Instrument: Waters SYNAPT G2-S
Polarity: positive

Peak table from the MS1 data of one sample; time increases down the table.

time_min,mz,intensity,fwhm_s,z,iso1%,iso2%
11.04,981.6815,4.5e2,14,-,-,-
11.04,115.9632,4.0e2,32,-,-,-
11.08,855.8024,6.9e2,28,-,-,-
11.08,889.7935,4.9e2,17,-,-,-
11.08,99.9682,4.9e2,57,-,-,-
11.08,974.8036,4.0e2,19,-,-,-
11.08,939.7280,3.0e2,17,-,-,-
11.08,915.7751,2.9e2,25,-,-,-
11.13,337.1649,1.1e3,12,-,-,-
11.13,126.9589,8.2e2,30,-,-,-
11.13,924.7199,5.5e2,21,-,-,-
11.13,165.9899,5.5e2,36,-,-,-
11.13,797.6591,4.5e2,55,-,-,-
11.17,948.7829,8.9e2,23,-,-,-
11.17,910.7849,8.4e2,17,-,-,-
11.17,538.4869,6.8e2,59,-,-,-
11.17,122.9633,5.2e2,21,-,-,-
11.17,863.7769,4.3e2,21,-,-,-
11.17,170.0943,4.3e2,19,-,-,-
11.17,995.7410,4.1e2,19,1,62,-
11.21,615.4390,7.7e2,30,-,-,-
11.21,885.7582,5.8e2,17,-,-,-
11.21,918.8049,3.5e2,30,-,-,-
11.24,317.2451,1.0e3,17,-,-,-
11.24,591.2550,1.0e3,11,-,-,-
11.24,853.7076,8.7e2,39,-,-,-
11.24,739.5097,8.1e2,9,-,-,-
11.24,815.5506,7.0e2,9,-,-,-
11.24,95.0850,6.0e2,18,-,-,-
11.24,611.4630,4.9e2,9,-,-,-
11.28,900.8608,8.2e2,47,-,-,-
11.28,615.5296,7.6e2,36,-,-,-
11.28,161.1316,3.9e2,9,-,-,-
11.28,241.1938,3.7e2,9,-,-,-
11.28,936.7375,3.4e2,23,-,-,-
11.32,818.3523,5.0e2,30,-,-,-
11.35,619.5285,8.7e2,23,-,-,-
11.35,985.7160,8.4e2,37,-,-,-
11.35,879.7682,5.9e2,20,-,-,-
11.35,882.8149,5.6e2,19,-,-,-
11.35,606.5502,4.7e2,47,-,-,-
11.35,937.8015,4.4e2,15,-,-,-
11.35,526.3901,3.3e2,34,-,-,-
11.39,951.7011,1.1e3,68,1,52,-
11.39,840.7079,9.7e2,99,-,-,-
11.39,899.7376,8.9e2,49,1,66,-
11.39,902.6911,7.0e2,32,-,-,-
11.39,954.7051,6.3e2,20,-,-,-
11.39,975.8094,6.2e2,76,1,83,-
11.39,903.8577,5.4e2,30,-,-,-
11.39,951.7199,4.8e2,51,-,-,-
11.39,397.2667,4.4e2,23,-,-,-
11.43,808.7322,1.1e3,68,-,-,-
11.43,601.5533,1.1e3,19,-,-,-
11.43,641.5092,9.1e2,7,-,-,-
11.43,957.6727,8.9e2,15,1,64,-
11.43,957.7691,8.1e2,30,-,-,-
11.43,935.7286,7.5e2,26,-,-,-
11.43,884.6960,5.5e2,19,-,-,-
11.43,872.6888,4.6e2,23,-,-,-
11.43,892.7929,4.3e2,21,-,-,-
11.43,758.6298,4.0e2,23,-,-,-
11.43,996.7528,3.9e2,12,-,-,-
11.46,536.1619,8.4e2,14,-,-,-
11.46,919.7956,7.1e2,44,-,-,-
11.46,265.2505,7.0e2,65,-,-,-
11.46,919.8320,6.9e2,110,-,-,-
11.46,987.7189,6.9e2,23,-,-,-
11.46,979.7562,6.2e2,30,-,-,-
11.46,859.7493,6.1e2,64,-,-,-
11.46,904.8144,5.9e2,19,-,-,-
11.46,974.8104,5.7e2,62,-,-,-
11.46,887.7593,5.6e2,23,-,-,-
11.46,924.8407,5.2e2,44,-,-,-
11.46,749.4477,4.5e2,28,-,-,-
11.46,997.7504,4.3e2,23,-,-,-
11.46,632.4913,4.2e2,21,-,-,-
11.50,869.7163,1.1e3,63,-,-,-
11.50,904.6901,1.0e3,19,1,61,-
11.50,733.4722,9.9e2,38,-,-,-
11.50,821.7354,9.4e2,106,-,-,-
11.50,892.7375,8.2e2,32,-,-,-
11.50,901.7193,7.6e2,40,-,-,-
11.50,836.7574,7.0e2,163,-,-,-
11.50,865.7547,6.0e2,104,-,-,-
11.50,920.8200,5.6e2,17,-,-,-
11.50,1015.6787,5.4e2,36,1,64,95
11.50,899.7103,5.4e2,46,-,-,-
11.50,738.4996,5.3e2,12,-,-,-
11.50,620.5265,5.0e2,25,-,-,-
11.50,845.7191,4.8e2,44,-,-,-
11.50,890.7752,3.9e2,34,-,-,-
11.50,863.7789,3.9e2,19,-,-,-
11.56,912.7563,7.5e2,65,-,-,-
11.56,910.7218,4.7e2,10,-,-,-
11.60,150.1016,9.2e2,139,-,-,-
11.60,111.0909,9.0e2,49,-,-,-
11.60,825.6912,7.2e2,72,-,-,-
11.60,912.7899,7.1e2,51,-,-,-
11.60,126.1018,6.6e2,129,-,-,-
